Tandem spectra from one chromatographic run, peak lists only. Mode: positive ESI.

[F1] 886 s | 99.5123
74.9381 4
77.9995 3
78.9992 6
83.9961 3
87.0028 9
88.0040 56
89.0018 9
92.9483 3
96.0082 7
97.0094 100
98.0064 10

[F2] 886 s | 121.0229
78.9306 55
81.9414 12
82.9447 17
86.0033 13
96.9409 21
97.0077 27
100.0128 18
106.0135 42
107.9466 19
109.0146 79
110.0097 30
111.0183 61
111.9678 26
112.0170 18
112.9684 42
114.9778 26
116.9525 28
117.9559 46
118.0179 26
118.9665 100
119.0173 28
121.0233 21

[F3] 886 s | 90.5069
77.9984 7
78.9985 14
83.9987 2
87.0035 100
88.0043 75
88.0246 3
89.0012 6

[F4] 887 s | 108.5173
77.9990 17
83.0385 6
85.9476 7
86.0059 46
86.9873 11
87.0052 84
88.0027 7
89.9530 13
90.9467 5
95.0115 23
96.0087 72
97.0119 26
97.9540 9
98.0127 100
99.0146 5
99.9462 6
100.0125 8
100.0257 7
105.0145 16
106.0148 8

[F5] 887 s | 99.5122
77.9982 3
78.9997 14
87.0037 37
88.0042 46
89.0013 5
90.9468 5
92.9514 2
96.0092 29
97.0092 100
98.0030 11

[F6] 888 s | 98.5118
74.9543 3
77.9979 7
78.9995 5
82.9966 3
83.9950 3
86.0041 6
87.0040 100
88.0043 19
88.9985 2
90.0062 2
90.9447 2
94.0108 3
95.0123 20
96.0096 63
97.0096 54

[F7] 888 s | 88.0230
77.0029 30
77.9780 18
78.0030 32
82.9966 13
86.0048 100

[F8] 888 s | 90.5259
77.9998 7
78.9994 2
79.0188 10
87.0038 100
88.0041 19
88.0232 19
89.0024 3

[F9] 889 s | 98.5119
77.9962 4
79.0056 2
86.0061 8
87.0038 100
88.0050 4
90.9459 4
95.0146 3
96.0093 66
97.0092 19

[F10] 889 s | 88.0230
74.9355 6
77.0014 26
77.9971 17
86.0064 100
86.0958 7

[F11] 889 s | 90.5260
77.9988 8
79.0176 8
87.0038 100
88.0041 7
88.0230 21

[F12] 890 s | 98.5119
77.9982 8
86.0065 7
87.0041 100
87.1008 3
90.9460 3
95.0122 7
96.0093 73
97.0082 4

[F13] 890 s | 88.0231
76.9995 10
78.0032 4
78.0794 4
85.0122 6
86.0067 100

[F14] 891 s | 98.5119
77.9996 8
86.0058 4
87.0039 100
90.9472 3
95.0113 5
96.0091 85
97.0078 2

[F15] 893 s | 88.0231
74.9370 6
77.0009 10
77.9914 6
82.9974 8
85.9038 6
85.9793 6
86.0059 100

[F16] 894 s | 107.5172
84.0140 20
86.0069 100
95.0183 53
96.0100 25
96.9960 21
97.9552 17
104.0195 49
105.0301 24

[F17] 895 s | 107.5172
81.9373 20
86.0064 100
87.0034 18
88.9479 20
89.0064 14
90.9016 20
95.0111 19
95.0302 24
97.9515 28
97.9852 23
99.9466 18

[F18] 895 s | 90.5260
77.9992 11
87.0039 100
88.0035 2
88.0222 4

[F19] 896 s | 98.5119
76.9996 3
77.9979 11
86.0065 6
87.0038 100
90.9479 3
95.0130 3
96.0090 67
97.0108 3

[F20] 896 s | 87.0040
86.0072 48
86.1091 11
87.0049 100
87.0543 9

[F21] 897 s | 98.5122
77.9990 12
86.0070 5
87.0043 100
88.0051 2
90.9477 5
96.0093 43
97.0094 4

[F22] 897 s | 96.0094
77.0016 5
77.9998 7
80.9491 2
86.0065 52
87.0043 100
87.0250 3
87.9054 2
90.9471 19
94.0131 3
96.0099 21

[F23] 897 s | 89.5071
77.9995 11
82.9969 3
86.0062 5
87.0044 100
88.0048 6

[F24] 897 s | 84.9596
77.0030 40
78.0000 28
83.0632 19
84.9598 100

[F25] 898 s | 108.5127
77.9984 11
86.0066 12
87.0045 100
90.9477 6
95.0131 5
96.0094 47
99.9484 14

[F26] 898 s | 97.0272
77.9994 12
81.9358 3
86.0061 12
87.0043 100
90.9483 7
95.0105 5

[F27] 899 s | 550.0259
74.9322 7
92.9450 6
110.9526 7
133.9698 15
149.9855 5
247.9331 9
250.9068 6
299.9312 5
390.7262 5
470.9897 10
471.0258 4
471.4875 5
507.2525 4
517.9716 6
525.9958 7
526.9956 100
527.5004 19
531.5088 4
536.9974 5
537.4976 7
538.0004 10
538.5048 10

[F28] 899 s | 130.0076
78.0136 12
86.0253 12
90.8979 12
90.9472 37
97.0103 23
100.9451 24
106.0178 13
109.9422 12
112.9563 11
113.9650 71
114.9706 58
115.9403 18
115.9638 18
116.9763 13
117.0058 100
118.9399 11
118.9667 32
119.0126 42
119.9739 11
120.0260 30
125.9594 15
130.0055 22

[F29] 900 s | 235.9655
87.9081 15
90.9465 17
119.9564 12
151.9204 11
153.9558 12
156.0161 12
183.9075 22
183.9492 12
186.9734 12
187.9676 12
192.9809 22
194.0095 13
197.8900 13
201.9502 11
203.9398 32
209.9388 14
211.9366 16
213.9218 100
214.9352 22
215.8140 19
224.9481 13
234.0042 11

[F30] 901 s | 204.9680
84.9603 100
88.9784 12
90.9462 26
114.9701 23
115.9807 28
118.9406 10
120.9807 11
128.9514 19
133.9758 13
145.9333 35
149.9846 11
158.9859 35
162.9712 26
163.9731 12
175.0361 11
176.9207 14
176.9774 19
179.9555 12
180.9605 12
181.9493 29
181.9813 12
182.8849 12

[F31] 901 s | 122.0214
78.9234 9
78.9876 6
79.0531 9
80.0499 8
82.9433 8
84.9617 8
89.9418 8
90.9479 56
91.9484 8
97.9528 22
98.0149 15
99.9478 100
100.9446 30
101.9597 6
102.9513 7
107.9736 8
109.9437 6
113.9658 55
114.9624 11
114.9782 7
117.9578 12
120.0532 7

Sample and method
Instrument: maXis
Sample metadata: run type: pooled QC
Project: CalTech murine model autism study
